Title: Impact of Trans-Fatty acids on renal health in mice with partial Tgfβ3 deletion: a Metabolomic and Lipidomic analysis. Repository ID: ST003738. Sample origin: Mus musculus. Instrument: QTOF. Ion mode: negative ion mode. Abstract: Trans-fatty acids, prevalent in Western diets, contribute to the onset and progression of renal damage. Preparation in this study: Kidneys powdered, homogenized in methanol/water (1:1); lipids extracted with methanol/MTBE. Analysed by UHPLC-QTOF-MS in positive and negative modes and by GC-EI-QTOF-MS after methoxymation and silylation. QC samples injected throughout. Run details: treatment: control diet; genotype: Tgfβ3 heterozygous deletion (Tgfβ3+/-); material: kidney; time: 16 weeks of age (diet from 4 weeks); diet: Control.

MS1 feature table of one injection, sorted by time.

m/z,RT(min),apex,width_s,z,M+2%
792.950,29.28,9.9e2,76,-,-
233.929,29.30,1.1e3,8,-,-
162.933,29.30,1.1e3,41,-,-
224.907,29.30,1.0e3,38,-,-
523.989,29.30,1.0e3,19,-,-
236.928,29.32,1.4e3,70,-,-
838.942,29.32,1.3e3,461,-,-
201.893,29.32,1.0e3,51,-,-
344.862,29.33,1.1e3,63,-,-
606.038,29.35,2.1e3,307,1,-
188.933,29.35,2.0e3,43,-,-
878.087,29.35,1.2e3,310,-,-
236.947,29.35,1.1e3,7,-,-
392.885,29.35,1.0e3,12,-,-
342.849,29.37,1.2e3,94,-,-
178.911,29.37,1.1e3,44,-,-
144.922,29.37,9.4e2,11,-,-
147.011,29.38,1.5e3,457,-,-
439.888,29.38,1.1e3,76,-,-
297.827,29.38,9.8e2,16,-,-
200.986,29.40,1.0e3,18,-,-
276.898,29.42,1.3e3,41,-,-
290.933,29.42,1.1e3,98,-,-
255.939,29.42,9.7e2,28,-,-
235.999,29.43,2.2e3,729,-,-
191.001,29.43,1.1e3,27,-,-
151.892,29.43,9.9e2,15,-,-
86.977,29.45,1.7e3,681,-,-
730.050,29.47,1.5e3,183,-,-
404.858,29.50,1.2e3,27,-,-
254.987,29.50,1.1e3,71,-,-
239.947,29.50,9.6e2,31,-,-
61.989,29.53,1.2e3,158,-,-
335.862,29.55,9.6e2,60,-,-
295.987,29.58,1.3e3,9,-,-
512.972,29.58,1.1e3,56,-,-
329.958,29.62,1.2e3,123,-,-
340.859,29.63,1.6e3,18,-,-
225.915,29.63,1.3e3,89,-,-
342.847,29.63,1.2e3,9,-,-
384.862,29.63,1.2e3,178,-,-
250.941,29.63,9.6e2,11,-,-
188.947,29.65,2.4e3,43,-,-
91.022,29.65,1.2e3,129,-,-
276.895,29.65,9.5e2,9,-,-
480.815,29.67,1.4e3,322,-,-
288.936,29.68,3.5e3,602,-,-
466.828,29.68,1.1e3,66,-,-
712.958,29.68,1.1e3,124,-,-
266.151,29.68,9.4e2,28,-,-
299.935,29.70,2.8e3,298,-,-
278.907,29.70,9.5e2,16,-,-
336.859,29.72,2.5e3,9,-,-
488.830,29.72,2.0e3,711,-,-
336.876,29.72,1.8e3,9,-,-
117.936,29.72,1.2e3,143,-,-
612.965,29.72,1.1e3,96,-,-
582.879,29.72,9.7e2,21,-,-
788.946,29.73,1.3e3,453,-,-
148.949,29.73,1.1e3,37,-,-
831.950,29.73,9.6e2,131,-,-
144.870,29.75,1.0e3,26,-,-
291.884,29.77,1.2e3,51,-,-
180.914,29.78,2.0e3,20,-,-
738.950,29.78,1.2e3,471,-,-
452.849,29.78,1.1e3,43,-,-
336.863,29.80,2.7e3,5,-,-
376.949,29.80,1.2e3,100,-,-
880.084,29.82,1.1e3,290,-,-
294.885,29.82,9.5e2,27,-,-
458.863,29.83,1.0e3,55,-,-
188.934,29.85,2.1e3,6,-,-
295.991,29.85,1.6e3,160,-,-
888.938,29.85,1.2e3,296,-,-
236.947,29.85,1.2e3,24,-,-
236.926,29.85,1.1e3,7,-,-
201.893,29.87,1.0e3,31,-,-
542.823,29.87,9.8e2,25,-,-
523.989,29.87,9.6e2,27,-,-
268.897,29.88,1.9e3,549,-,-
956.966,29.88,1.2e3,961,-,-
296.990,29.90,1.2e3,215,-,-
258.982,29.90,1.1e3,292,-,-
233.940,29.90,1.0e3,10,-,-
670.029,29.90,9.8e2,238,-,-
162.933,29.93,1.1e3,49,-,-
184.921,29.93,9.6e2,81,-,-
468.831,29.95,1.5e3,494,-,-
404.976,29.95,1.0e3,7,-,-
484.832,29.97,1.0e3,26,-,-
344.979,29.97,9.7e2,136,-,-
305.914,29.98,1.0e3,55,-,-
455.793,29.98,9.7e2,128,-,-
308.860,30.00,1.7e3,665,-,-
236.942,30.00,1.0e3,11,-,-
113.941,30.00,1.0e3,11,-,-
190.888,30.02,1.2e3,62,-,-
166.923,30.02,9.7e2,37,-,-
248.937,30.02,9.5e2,54,-,-
219.951,30.03,1.5e3,20,-,-
342.847,30.03,1.1e3,8,-,-
624.799,30.03,9.4e2,50,-,-
579.808,30.03,9.4e2,21,-,-
336.864,30.05,2.9e3,17,-,-
233.945,30.05,1.2e3,12,-,-
267.934,30.05,1.0e3,57,-,-
323.899,30.05,9.4e2,17,-,-
120.939,30.07,1.6e3,424,-,-
448.974,30.07,1.0e3,67,-,-
328.956,30.08,3.3e3,196,-,-
233.939,30.08,1.2e3,13,-,-
954.103,30.08,1.0e3,247,-,-
598.006,30.08,9.4e2,22,-,-
532.019,30.10,3.1e3,303,-,-
295.988,30.10,1.1e3,8,-,-
188.945,30.12,1.7e3,9,-,-
404.858,30.12,1.1e3,27,-,-
620.779,30.13,1.2e3,131,-,-
250.982,30.13,1.1e3,49,-,-
303.861,30.15,1.2e3,141,-,-
367.903,30.15,1.1e3,95,-,-
952.106,30.17,1.2e3,303,-,-
255.939,30.17,1.2e3,80,-,-
552.800,30.17,9.5e2,11,-,-
144.923,30.17,9.5e2,21,-,-
484.833,30.18,1.0e3,12,-,-
412.998,30.18,9.6e2,24,-,-
656.031,30.20,1.2e3,239,-,-
140.995,30.20,1.0e3,8,-,-
236.928,30.22,1.3e3,56,-,-
688.954,30.22,1.0e3,45,-,-
290.931,30.22,9.5e2,7,-,-
236.947,30.25,1.1e3,45,-,-
342.849,30.25,1.1e3,74,-,-
321.898,30.25,1.0e3,10,-,-
113.942,30.25,9.4e2,6,-,-
225.026,30.27,9.8e2,45,-,-
195.947,30.27,9.7e2,9,-,-
188.933,30.28,2.1e3,12,-,-
321.893,30.28,1.2e3,57,-,-
439.890,30.28,1.2e3,33,-,-
304.983,30.28,1.0e3,25,-,-
589.762,30.28,9.9e2,31,-,-
480.880,30.30,1.3e3,317,-,-
148.950,30.30,1.2e3,19,-,-
119.932,30.30,9.5e2,6,-,-
666.837,30.30,9.4e2,26,-,-
666.062,30.32,1.2e3,310,-,-
229.917,30.32,1.0e3,49,-,-
731.050,30.33,9.3e2,15,-,-
188.947,30.35,1.9e3,12,-,-
305.863,30.35,1.8e3,69,-,-
204.892,30.37,1.0e3,88,-,-
116.986,30.38,1.4e3,56,-,-
556.814,30.38,1.2e3,170,-,-
291.883,30.38,1.1e3,6,-,-
175.910,30.40,9.4e2,7,-,-
130.888,30.42,2.8e3,682,-,-
459.002,30.42,1.8e3,297,-,-
404.865,30.43,1.1e3,13,-,-
412.997,30.45,1.0e3,17,-,-
290.935,30.47,9.9e2,25,-,-
325.904,30.47,9.4e2,23,-,-
374.955,30.48,2.1e3,275,-,-
505.803,30.50,1.5e3,702,-,-
278.908,30.50,1.2e3,32,-,-
740.080,30.50,1.2e3,325,-,-
879.088,30.50,9.6e2,175,-,-
224.907,30.52,1.1e3,154,-,-
392.884,30.53,1.1e3,49,-,-
254.936,30.55,3.0e3,298,-,-
340.984,30.55,1.3e3,283,-,-
144.870,30.55,1.2e3,57,-,-
262.911,30.55,1.2e3,159,-,-
681.058,30.55,1.1e3,197,-,-
484.830,30.55,1.1e3,29,-,-
356.028,30.55,9.6e2,17,-,-
188.947,30.57,2.1e3,57,-,-
712.958,30.57,1.0e3,75,-,-
181.926,30.58,1.4e3,323,-,-
301.932,30.58,1.3e3,286,-,-
404.859,30.58,1.2e3,6,-,-
248.937,30.58,1.1e3,18,-,-
336.865,30.60,2.8e3,17,-,-
276.898,30.60,1.3e3,65,-,-
489.828,30.60,1.2e3,183,-,-
447.973,30.62,2.4e3,189,-,-
256.934,30.62,1.5e3,198,-,-
806.065,30.62,1.2e3,201,-,-
233.941,30.62,1.1e3,19,-,-
88.934,30.62,9.9e2,37,-,-
418.848,30.62,9.9e2,49,-,-
232.893,30.62,9.4e2,4,-,-
191.001,30.63,1.0e3,88,-,-
329.029,30.65,2.1e3,186,-,-
449.970,30.65,1.3e3,269,-,-
208.983,30.65,1.1e3,57,-,-
924.936,30.65,9.8e2,114,-,-
466.828,30.67,1.1e3,59,-,-
624.801,30.67,1.0e3,13,-,-
804.068,30.68,1.3e3,300,-,-
344.862,30.68,1.1e3,34,-,-
140.997,30.68,1.0e3,9,-,-
184.921,30.68,1.0e3,16,-,-
148.954,30.68,9.5e2,10,-,-
325.904,30.68,9.4e2,10,-,-
219.951,30.70,1.7e3,23,-,-
598.007,30.70,1.1e3,69,-,-
732.048,30.70,9.8e2,76,-,-
521.991,30.73,1.7e3,277,-,-
776.959,30.73,9.5e2,54,-,-
377.943,30.73,9.5e2,8,-,-
310.964,30.75,1.7e3,233,-,-
460.000,30.75,1.5e3,279,-,-
297.827,30.75,1.0e3,10,-,-
363.927,30.75,9.8e2,40,-,-
57.961,30.75,9.7e2,10,-,-
376.926,30.77,9.7e2,33,-,-
385.981,30.78,2.9e3,295,-,-
217.952,30.78,1.3e3,96,-,-
312.172,30.78,1.2e3,128,-,-
255.010,30.80,1.8e3,245,-,-
453.788,30.80,1.5e3,416,-,-
225.915,30.80,1.2e3,98,-,-
589.762,30.80,9.8e2,19,-,-
339.876,30.82,1.5e3,305,-,-
618.783,30.82,1.3e3,360,-,-
339.988,30.83,1.8e3,248,-,-
806.975,30.83,9.4e2,14,-,-
148.948,30.83,9.4e2,7,-,-
523.778,30.85,1.0e3,71,-,-
413.000,30.87,1.1e3,31,-,-
494.872,30.88,1.0e3,29,-,-
290.933,30.90,9.3e2,13,-,-
398.883,30.92,1.1e3,104,-,-
466.830,30.92,1.1e3,23,-,-
624.801,30.92,1.0e3,9,-,-
370.003,30.93,2.1e3,301,-,-
117.936,30.93,1.3e3,101,-,-
276.898,30.93,1.2e3,18,-,-
451.969,30.93,1.1e3,88,-,-
219.966,30.95,1.9e3,93,-,-
533.020,30.95,1.4e3,288,-,-
336.864,30.97,2.9e3,30,-,-
888.116,30.97,1.1e3,318,-,-
243.890,30.97,1.0e3,4,-,-
814.098,30.98,1.4e3,322,-,-
744.048,30.98,1.0e3,25,-,-
523.989,30.98,9.7e2,83,-,-
458.864,30.98,9.5e2,21,-,-
465.919,30.98,9.4e2,61,-,-
143.938,31.00,2.0e3,400,-,-
376.950,31.00,1.2e3,30,-,-
439.889,31.00,1.0e3,51,-,-
305.914,31.00,1.0e3,38,-,-
335.863,31.02,1.3e3,42,-,-
278.908,31.02,1.0e3,25,-,-
724.951,31.02,9.9e2,61,-,-
355.029,31.03,3.0e3,263,-,-
267.934,31.03,1.1e3,18,-,-
726.962,31.03,1.0e3,14,-,-
140.995,31.03,1.0e3,17,-,-
340.203,31.03,9.9e2,9,-,-
874.941,31.03,9.8e2,116,-,-
152.978,31.03,9.5e2,36,-,-
178.951,31.05,1.5e3,110,-,-
236.928,31.05,1.2e3,39,-,-
392.883,31.05,1.1e3,20,-,-
254.987,31.05,1.0e3,22,-,-
88.934,31.05,9.8e2,12,-,-
207.920,31.07,1.8e3,109,-,-
219.951,31.07,1.6e3,13,-,-
118.944,31.08,1.5e3,708,-,-
596.008,31.08,1.3e3,291,-,-
233.945,31.08,1.1e3,7,-,-
250.983,31.10,1.2e3,45,-,-
208.983,31.12,9.7e2,38,-,-
233.943,31.13,1.2e3,10,-,-
321.895,31.13,1.1e3,66,-,-
248.884,31.15,1.5e3,141,-,-
398.912,31.15,9.5e2,7,-,-
200.987,31.15,9.3e2,23,-,-
191.950,31.17,2.8e3,193,-,-
484.830,31.17,1.1e3,63,-,-
61.989,31.18,1.0e3,24,-,-
276.901,31.18,1.0e3,10,-,-
166.866,31.18,9.7e2,84,-,-
226.997,31.18,9.4e2,7,-,-
99.946,31.20,2.4e3,708,-,-
666.837,31.20,1.0e3,10,-,-
534.019,31.20,9.8e2,109,-,-
1028.121,31.20,9.4e2,48,-,-
178.911,31.22,1.2e3,40,-,-
147.894,31.22,1.0e3,4,-,-
248.937,31.22,9.9e2,80,-,-
392.885,31.23,1.0e3,49,-,-
171.875,31.25,1.2e3,195,-,-
217.952,31.25,1.1e3,25,-,-
344.862,31.27,1.1e3,31,-,-
270.973,31.28,9.4e2,7,-,-
123.878,31.30,1.8e3,141,-,-
353.857,31.30,1.5e3,203,-,-
309.858,31.30,1.4e3,327,-,-
194.951,31.30,1.1e3,42,-,-
201.894,31.30,1.0e3,83,-,-
151.890,31.30,1.0e3,8,-,-
352.922,31.30,9.5e2,12,-,-
421.840,31.32,1.6e3,499,-,-
304.983,31.32,1.0e3,10,-,-
404.860,31.32,9.4e2,18,-,-
188.933,31.33,2.1e3,57,-,-
136.863,31.33,2.0e3,37,-,-
412.997,31.33,1.0e3,7,-,-
170.871,31.35,1.9e3,450,-,-
602.794,31.35,1.0e3,20,-,-
291.885,31.37,1.1e3,21,-,-
236.947,31.37,1.1e3,44,-,-
248.883,31.38,1.5e3,38,-,-
148.951,31.38,1.1e3,19,-,-
418.849,31.38,9.6e2,26,-,-
166.994,31.40,3.1e3,281,-,-
164.928,31.40,2.9e3,690,-,-
221.025,31.40,1.2e3,16,-,-
147.893,31.40,9.9e2,22,-,-
579.808,31.40,9.5e2,5,-,-
196.919,31.42,1.0e3,8,-,-
494.871,31.42,9.8e2,32,-,-
190.887,31.42,9.6e2,7,-,-
437.815,31.43,2.2e3,473,-,-
365.889,31.43,1.3e3,231,-,-
276.898,31.43,1.1e3,42,-,-
556.814,31.43,1.1e3,57,-,-
184.921,31.43,1.1e3,30,-,-
181.992,31.43,1.0e3,35,-,-
342.850,31.45,1.4e3,16,-,-
116.986,31.45,1.3e3,32,-,-
258.983,31.45,1.3e3,96,-,-
938.936,31.45,1.1e3,100,-,-
351.906,31.45,1.0e3,180,-,-
349.904,31.45,9.7e2,17,-,-
232.891,31.47,1.1e3,10,-,-
239.947,31.47,1.0e3,59,-,-
367.904,31.47,9.5e2,39,-,-
831.950,31.47,9.4e2,70,-,-
211.918,31.48,2.0e3,601,-,-
123.005,31.48,1.7e3,206,-,-
164.837,31.48,1.3e3,74,-,-
166.923,31.48,1.2e3,71,-,-
466.829,31.48,1.0e3,37,-,-
61.989,31.48,9.7e2,14,-,-
278.909,31.50,1.1e3,32,-,-
267.934,31.50,1.1e3,40,-,-
335.863,31.50,9.8e2,54,-,-
514.890,31.52,1.0e3,75,-,-
805.069,31.52,9.4e2,34,-,-
188.940,31.53,1.7e3,7,-,-
297.901,31.53,1.4e3,279,-,-
134.988,31.53,1.2e3,28,-,-
195.947,31.53,1.0e3,59,-,-
256.894,31.53,9.4e2,8,-,-
336.876,31.55,1.8e3,13,-,-
305.863,31.55,1.8e3,64,-,-
404.850,31.55,1.1e3,7,-,-
172.867,31.57,2.3e3,500,-,-
366.906,31.57,2.0e3,456,-,-
376.949,31.57,1.1e3,12,-,-
390.874,31.58,1.1e3,18,-,-
458.862,31.58,9.6e2,46,-,-
439.892,31.58,9.5e2,8,-,-
416.847,31.60,1.1e3,44,-,-
208.983,31.60,1.1e3,57,-,-
305.914,31.60,1.1e3,24,-,-
178.911,31.60,1.0e3,14,-,-
950.945,31.60,9.5e2,112,-,-
209.927,31.62,2.0e3,478,-,-
219.951,31.62,1.7e3,5,-,-
350.861,31.62,1.6e3,703,-,-
521.775,31.65,1.4e3,27,-,-
480.817,31.65,1.1e3,76,-,-
144.870,31.65,1.1e3,29,-,-
148.954,31.65,1.0e3,5,-,-
336.865,31.67,2.5e3,25,-,-
468.834,31.67,1.3e3,19,-,-
255.938,31.67,9.9e2,21,-,-
452.849,31.67,9.5e2,14,-,-
200.987,31.67,9.3e2,9,-,-
201.892,31.68,1.1e3,27,-,-
162.933,31.68,1.0e3,56,-,-
542.825,31.68,1.0e3,31,-,-
213.916,31.70,1.8e3,399,-,-
92.903,31.70,1.3e3,120,-,-
225.897,31.70,1.3e3,115,-,-
455.793,31.70,1.1e3,14,-,-
416.851,31.70,9.6e2,7,-,-
152.898,31.72,1.5e3,241,-,-
681.057,31.72,9.4e2,65,-,-
375.843,31.73,2.6e3,703,-,-
188.941,31.73,2.0e3,11,-,-
473.283,31.73,9.9e2,4,-,-
351.907,31.73,9.8e2,17,-,-
